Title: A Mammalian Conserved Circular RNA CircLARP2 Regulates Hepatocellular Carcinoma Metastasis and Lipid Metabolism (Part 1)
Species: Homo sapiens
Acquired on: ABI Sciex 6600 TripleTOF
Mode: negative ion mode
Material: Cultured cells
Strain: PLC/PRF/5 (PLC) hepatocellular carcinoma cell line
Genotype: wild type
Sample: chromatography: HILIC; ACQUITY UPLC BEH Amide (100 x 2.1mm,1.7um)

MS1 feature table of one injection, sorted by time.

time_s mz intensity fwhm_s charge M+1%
553 670.4839 7.5e5 5 - -
553 668.4682 5.1e5 5 - -
553 265.1483 4.4e5 6 - -
553 217.8438 3.1e5 9 - -
554 765.5785 9.9e5 6 1 31
554 897.5524 7.4e5 6 - -
554 1582.1146 7.2e5 6 1 100
554 761.5354 7.2e5 5 - -
554 810.5299 5.9e5 6 - -
554 812.5275 5.7e5 4 - -
554 659.4677 5.5e5 7 - -
554 818.5629 3.6e5 10 - -
554 311.0205 3.3e5 9 - -
554 293.1766 2.6e5 11 - -
555 1612.1508 1.0e6 5 1 98
555 937.5855 6.8e5 4 - -
555 899.5664 5.5e5 4 - -
555 944.5670 4.7e5 10 1 63
555 835.0918 3.8e5 4 - -
555 1521.0901 3.8e5 6 1 101
555 880.4917 3.3e5 6 - -
556 974.6075 9.3e5 5 - -
556 856.5125 7.8e5 6 1 76
556 231.9319 5.5e5 6 - -
557 903.5245 5.4e5 6 - -
557 1608.1242 3.4e5 6 - -
557 1547.1056 2.5e5 4 - -
558 1566.0805 8.0e5 8 - -
558 784.5532 4.8e5 8 - -
558 929.5392 4.5e5 6 1 62
558 848.5858 2.7e5 4 - -
559 1576.0815 5.3e5 9 1 101
559 746.5363 4.5e5 6 - -
560 722.5356 9.9e5 8 1 58
560 714.5559 9.5e5 9 1 44
560 906.5071 4.2e5 9 - -
560 758.5377 2.6e5 5 - -
561 713.5641 9.2e5 8 - -
561 886.0655 4.7e5 6 - -
561 1749.1144 4.0e5 5 - -
562 953.5386 9.6e5 9 1 50
562 885.0526 4.7e5 8 - -
562 1505.1329 4.0e5 8 1 132
563 1772.1096 8.4e5 5 1 88
563 717.4748 7.6e5 10 1 36
564 253.2177 2.5e5 8 - -
565 1649.0764 4.2e5 4 - -
565 217.8406 3.7e5 11 - -
565 1668.1204 3.4e5 5 - -
566 1643.1200 1.1e6 6 1 98
567 899.5698 1.1e6 8 1 69
567 659.5156 6.4e5 11 - -
567 1544.0811 5.6e5 7 1 80
567 508.4746 3.6e5 6 - -
568 830.4985 2.8e5 6 - -
569 673.4841 8.2e5 9 1 44
569 1492.0642 7.0e5 10 1 121
569 777.1457 3.5e5 7 - -
569 713.4990 3.0e5 9 - -
569 782.4982 2.8e5 9 - -
570 1518.0791 1.1e6 9 1 97
570 802.1331 7.6e5 9 1 46
570 802.9661 7.4e5 7 1 42
570 758.5142 5.0e5 5 - -
570 802.1493 7.4e5 9 - -
570 726.5105 5.2e5 9 - -
570 920.5668 4.3e5 7 - -
570 865.5815 3.2e5 7 - -
572 1478.0640 9.2e5 8 1 110
573 1452.0458 5.9e5 6 1 93
573 1505.0847 3.8e5 10 - -
573 798.5698 3.2e5 5 - -
573 841.5817 2.4e5 10 - -
574 856.5144 7.0e5 7 - -
574 758.5380 5.3e5 6 1 74
574 890.5786 3.2e5 9 - -
574 906.5050 2.3e5 5 - -
574 1566.1159 8.0e5 6 1 124
574 1596.1150 3.3e5 9 1 77
575 1578.0850 5.0e5 4 1 109
575 1624.1338 3.7e5 4 1 84
576 704.5257 9.1e5 8 1 44
576 534.4910 6.6e5 6 1 51
576 902.5552 5.3e5 7 1 48
577 773.5368 1.1e6 11 - -
577 780.5800 5.6e5 9 1 54
577 818.5739 4.1e5 10 - -
577 803.9815 3.4e5 8 - -
577 762.5866 3.4e5 8 - -
577 1646.1374 3.2e5 20 - -
577 1476.1158 2.0e5 5 - -
578 1481.1323 4.4e5 6 1 88
578 1539.1495 3.9e5 7 - -
578 743.4880 3.9e5 7 - -
578 1631.1151 2.6e5 6 - -
578 1628.1139 2.5e5 12 1 95
578 1524.1136 2.2e5 5 - -
578 217.8365 2.1e5 8 - -
579 1454.1670 3.5e5 5 - -
579 848.5474 2.7e5 10 - -
579 824.5844 2.7e5 16 - -
580 784.5528 7.6e5 8 1 66
580 1450.1546 3.0e5 7 - -
580 839.5563 3.0e5 9 - -
580 1565.1625 2.6e5 4 - -
580 904.6098 2.5e5 10 - -
580 1575.1388 2.0e5 8 - -
580 1654.1307 1.9e5 6 - -
581 800.5639 1.2e6 9 1 55
581 1618.1480 7.5e5 6 1 115
581 817.5720 5.8e5 9 - -
581 862.6311 5.3e5 4 1 65
581 824.5466 3.7e5 12 1 67
581 932.5215 2.6e5 10 - -
581 813.5520 2.5e5 15 - -
581 536.5067 2.5e5 6 - -
581 233.1551 1.2e5 8 - -
582 1388.0607 5.0e5 5 1 113
582 1645.1530 3.8e5 5 - -
582 928.5717 3.4e5 7 - -
582 1393.0775 3.3e5 5 1 98
582 818.5380 2.9e5 10 1 71
582 1528.1461 2.7e5 5 1 133
582 798.5686 1.2e5 6 - -
583 1446.0580 1.1e6 8 1 96
583 1586.1426 9.7e5 9 1 132
583 1379.0010 3.8e5 5 - -
583 658.4840 3.6e5 9 - -
583 1533.1618 2.9e5 5 - -
583 1438.0750 2.4e5 4 - -
583 1572.1186 1.4e5 6 - -
584 756.4826 1.1e6 6 1 55
584 696.4997 7.7e5 7 - -
584 761.5555 5.3e5 4 - -
584 1504.0719 2.6e5 4 - -
584 1420.0450 2.0e5 9 - -
584 958.5355 1.6e5 5 - -
585 1472.0732 1.1e6 10 1 91
585 896.5664 1.0e6 8 1 58
585 1612.1554 5.4e5 6 1 82
585 822.5685 3.9e5 9 1 36
585 891.5957 3.8e5 11 - -
585 806.5923 3.6e5 4 1 51
585 723.5201 1.9e5 13 - -
585 1574.1314 1.6e5 9 - -
586 1522.0926 1.0e6 11 1 86
586 1428.0105 6.7e5 7 - -
586 303.2336 2.0e5 11 - -
586 828.1552 1.3e5 8 - -
587 1496.0752 8.5e5 8 1 76
587 1478.0256 5.2e5 5 1 122
587 937.5852 3.4e5 8 1 71
587 1493.1080 2.6e5 15 - -
588 1454.0262 6.8e5 8 1 84
588 1530.0945 4.9e5 4 1 89
588 904.5685 4.2e5 8 - -
588 1627.0824 2.6e5 8 - -
588 774.5713 1.5e5 5 - -
589 1504.0434 4.5e5 5 1 68
589 1620.1568 2.8e5 6 - -
589 1508.0999 2.7e5 7 - -
589 684.4994 2.1e5 10 - -
589 1458.0557 1.9e5 5 - -
589 253.2176 1.4e5 13 - -
590 701.5627 1.1e6 7 1 51
590 1430.0274 6.1e5 8 1 71
590 848.5472 3.8e5 7 - -
590 1405.0395 3.8e5 6 1 61
590 714.8700 2.8e5 6 - -
590 1173.7638 2.4e5 4 1 92
590 752.5264 2.0e5 11 - -
591 920.6356 4.3e5 6 1 78
591 1557.1183 4.1e5 8 - -
591 1434.0571 4.1e5 6 1 86
591 955.5554 3.5e5 10 1 58
591 1502.0314 2.4e5 7 - -
591 1603.0858 2.4e5 8 - -
591 780.5583 1.3e5 5 - -
592 1480.0406 1.0e6 4 - -
592 1530.0603 6.4e5 4 - -
592 1299.7836 4.9e5 8 1 60
592 1484.0736 4.8e5 5 1 104
592 930.5872 2.9e5 5 1 53
592 867.5983 2.8e5 11 - -
592 844.4678 2.5e5 6 - -
592 798.5688 2.0e5 5 - -
592 1572.1090 1.2e5 5 - -
592 1671.1547 1.0e5 7 - -
593 1221.7853 9.7e5 6 1 96
593 1548.1143 7.3e5 7 1 81
593 1582.1362 4.1e5 6 - -
593 894.4861 3.0e5 5 - -
593 556.4964 2.2e5 6 - -
593 1569.1326 2.0e5 9 1 61
594 1431.0617 2.7e5 5 - -
594 1653.1028 2.4e5 6 1 111
595 1510.0911 6.8e5 7 1 109
595 1574.1410 5.7e5 7 1 132
595 821.5580 3.8e5 9 - -
595 1526.1221 3.5e5 5 1 105
595 820.5520 3.0e5 15 - -
595 670.4853 3.0e5 6 - -
595 1568.1284 2.4e5 10 - -
595 864.5644 1.8e5 7 - -
597 858.5536 1.0e6 10 1 47
597 1556.1274 9.4e5 9 1 91
597 1506.1104 8.8e5 9 1 107
597 1505.0832 4.8e5 7 - -
597 1595.1479 3.1e5 14 - -
597 1634.1379 2.8e5 6 - -
597 1483.1092 2.6e5 8 - -
597 217.8306 1.9e5 24 - -
597 879.5593 1.7e5 5 - -
598 1530.0945 1.0e6 8 1 114
598 1460.0729 5.8e5 9 1 76
598 790.1551 4.8e5 8 - -
599 746.8748 9.3e5 10 - -
599 1438.0678 4.8e5 7 1 95
599 731.4887 2.1e5 7 - -
600 848.5832 1.1e6 10 1 65
600 1436.8680 5.2e5 6 1 67
600 1583.1461 4.7e5 10 - -
600 876.4734 4.6e5 9 1 50
600 1560.0652 2.9e5 8 1 101
600 676.4968 2.7e5 7 - -
600 1516.0176 3.2e5 5 1 75
600 491.3619 1.8e5 10 - -
600 293.1767 1.6e5 12 - -
601 794.5728 9.0e5 15 - -
601 327.2341 4.8e5 9 - -
601 1504.0789 4.5e5 10 - -
601 436.2848 4.0e5 8 - -
601 1410.8514 3.6e5 6 1 92
602 840.5784 1.1e6 7 1 58
602 1564.1229 4.7e5 7 1 73
602 1486.0888 2.8e5 9 1 105
602 1601.1595 2.4e5 6 - -
603 1562.1392 3.2e5 9 1 134
603 217.8259 1.4e5 20 - -
604 522.4911 6.4e5 7 1 32
604 1488.0599 6.2e5 7 1 118
604 1465.0817 5.6e5 12 - -
604 1547.0668 5.2e5 6 1 63
604 772.9183 2.3e5 8 - -
604 1609.1644 2.2e5 5 - -
605 1544.1144 1.0e6 5 1 89
605 866.5949 9.9e5 8 1 57
605 726.5117 5.3e5 7 1 48
605 1515.0766 4.4e5 7 - -
605 801.5612 3.2e5 15 - -
605 1233.7876 2.6e5 5 - -
605 946.5366 2.3e5 7 - -
605 1600.1534 2.0e5 7 - -
606 1490.1002 9.9e5 9 1 96
606 1534.1487 9.2e5 6 1 69
606 884.5674 8.1e5 8 - -
606 808.5154 6.0e5 8 1 48
606 1588.1604 3.4e5 6 1 105
606 1478.1198 3.3e5 6 1 66
606 806.5504 1.5e5 7 - -
607 1480.1393 5.9e5 5 1 67
607 700.5756 4.4e5 6 1 50
607 1458.0920 3.9e5 8 1 97
607 1584.1525 2.6e5 17 1 120
607 892.6117 2.5e5 6 - -
607 1572.1569 2.0e5 10 - -
607 892.5280 1.7e5 11 - -
607 1137.7289 1.6e5 6 - -
607 687.5476 1.3e5 12 - -
608 1462.8826 8.5e5 8 1 76
608 830.5508 7.4e5 11 1 60
608 800.5470 6.7e5 19 - -
608 1509.1272 3.6e5 12 - -
608 1516.1129 3.1e5 6 - -
608 1541.1166 2.7e5 6 - -
608 922.5830 2.2e5 13 - -
608 1548.1226 2.2e5 9 - -
608 835.5346 1.9e5 17 - -
608 1554.1496 1.9e5 8 1 96
608 730.5710 1.1e5 9 - -
609 880.5700 4.3e5 5 1 62
609 1530.1535 3.9e5 7 1 106
609 1504.1398 3.3e5 7 1 79
609 1484.1048 2.0e5 10 - -
609 1603.1258 1.6e5 6 - -
610 728.5621 1.1e6 21 - -
610 598.5075 6.2e5 7 1 39
610 832.5148 5.7e5 9 1 40
610 826.5609 2.0e5 17 - -
610 835.5727 1.7e5 11 - -
611 552.5019 7.1e5 6 1 38
611 676.4950 6.0e5 7 1 34
611 1556.1679 3.2e5 7 1 125
611 1659.1519 2.7e5 7 1 88
611 1581.1694 1.9e5 7 1 104
611 781.5784 1.9e5 9 - -
611 1510.1178 1.8e5 9 - -
611 856.5632 1.4e5 7 - -
611 832.5599 1.2e5 8 - -
611 981.5722 1.1e5 5 - -
612 906.5841 5.0e5 7 1 43
612 1050.6974 4.2e5 6 1 45
612 1653.1017 3.8e5 6 1 72
612 1017.5286 3.2e5 7 1 44
612 1655.1474 3.2e5 7 1 109
612 1637.1005 1.6e5 5 - -
612 1518.1153 1.6e5 8 - -
612 689.5331 1.3e5 7 - -
613 231.9321 6.0e5 10 - -
613 1605.1389 5.8e5 7 1 96
613 1776.1426 5.5e5 6 1 78
613 888.0834 3.9e5 5 1 50
613 1610.1759 1.5e5 7 - -
613 1621.1468 1.2e5 6 - -
614 874.6002 3.4e5 8 - -
614 1681.1715 3.4e5 6 1 127
614 1629.1215 2.6e5 6 1 112
614 1024.5458 1.4e5 5 - -
615 798.5703 8.9e5 7 1 43
616 758.5837 6.3e5 6 1 43
616 946.5841 5.9e5 6 1 56
616 1259.8051 2.9e5 6 1 68
616 1596.1608 2.4e5 5 1 77
616 710.5156 1.9e5 23 - -
616 1488.0537 1.7e5 5 - -
616 712.5749 1.6e5 5 - -
616 1573.1644 1.3e5 8 - -
617 939.6000 7.5e5 7 1 49
617 896.5673 2.6e5 9 - -
617 943.5576 2.5e5 4 - -
617 1495.1004 1.8e5 6 - -
618 740.4893 7.0e5 7 1 49
618 1440.0838 6.4e5 7 1 102
618 958.5214 5.2e5 8 2 106
618 1490.0885 3.3e5 9 - -
618 1464.0564 3.0e5 5 - -
618 1517.1142 2.2e5 12 - -
618 858.4907 2.0e5 8 - -
619 774.5711 1.1e6 5 1 35
619 1506.0918 6.9e5 6 1 90
619 1556.1070 6.0e5 6 1 90
619 770.4995 3.5e5 7 1 46
619 736.5296 2.6e5 5 - -
619 822.5688 2.1e5 11 - -
619 672.1814 1.4e5 5 - -
620 750.5696 1.1e6 4 1 52
620 852.4760 5.7e5 8 1 47
620 303.2339 4.8e5 7 - -
620 1426.0343 4.6e5 6 1 124
620 1468.0168 4.4e5 5 1 82
620 436.2848 3.7e5 9 - -
620 1494.1047 2.6e5 12 - -
620 293.1767 1.9e5 15 - -
620 690.5476 1.7e5 8 - -
620 418.2741 1.6e5 4 - -
620 1542.1255 1.5e5 18 - -
620 1600.0927 1.4e5 5 - -
621 722.1629 7.4e5 8 1 47
621 1466.1044 6.7e5 8 1 104
621 722.8545 4.3e5 8 1 40
621 1532.1087 3.6e5 7 1 114
621 1582.1251 2.8e5 4 1 96
621 787.5366 1.7e5 8 - -
621 714.5464 1.4e5 5 - -
622 1422.0386 8.8e5 6 1 81
622 729.5659 5.7e5 22 1 32
622 1521.1198 2.4e5 21 - -
622 1540.1157 2.3e5 7 - -
622 217.8233 1.4e5 8 - -
623 1498.0670 1.0e6 5 1 99
623 838.5597 9.6e5 13 1 63
623 687.5005 5.3e5 14 - -
623 1492.1136 4.2e5 8 1 81
623 1452.0518 3.8e5 5 - -
623 1584.1395 3.4e5 5 - -
623 878.4908 3.1e5 4 - -
623 1502.0744 2.7e5 6 - -
623 329.2497 1.9e5 6 - -
623 767.5093 1.8e5 7 - -
624 1456.0797 1.0e6 6 1 119
624 688.5315 6.6e5 7 1 55
624 888.6168 4.5e5 6 - -
624 748.1545 3.8e5 8 - -
624 1478.0635 3.5e5 5 - -
624 748.8925 2.4e5 7 - -
624 1406.0630 2.3e5 7 - -
624 713.5152 2.0e5 7 - -
624 1613.1044 1.8e5 4 - -
624 491.3614 1.5e5 15 - -
625 846.5511 1.1e6 7 1 40
625 1479.1364 4.1e5 5 1 103
625 862.5615 3.4e5 9 - -
625 1453.1097 3.2e5 4 - -
625 820.5895 3.1e5 9 - -
625 1462.0910 2.9e5 4 1 97
625 754.5766 2.8e5 5 - -
626 1512.1254 1.0e6 6 1 131
626 1432.0779 4.4e5 7 1 104
626 891.5890 4.0e5 7 - -
626 1522.1395 3.0e5 8 1 84
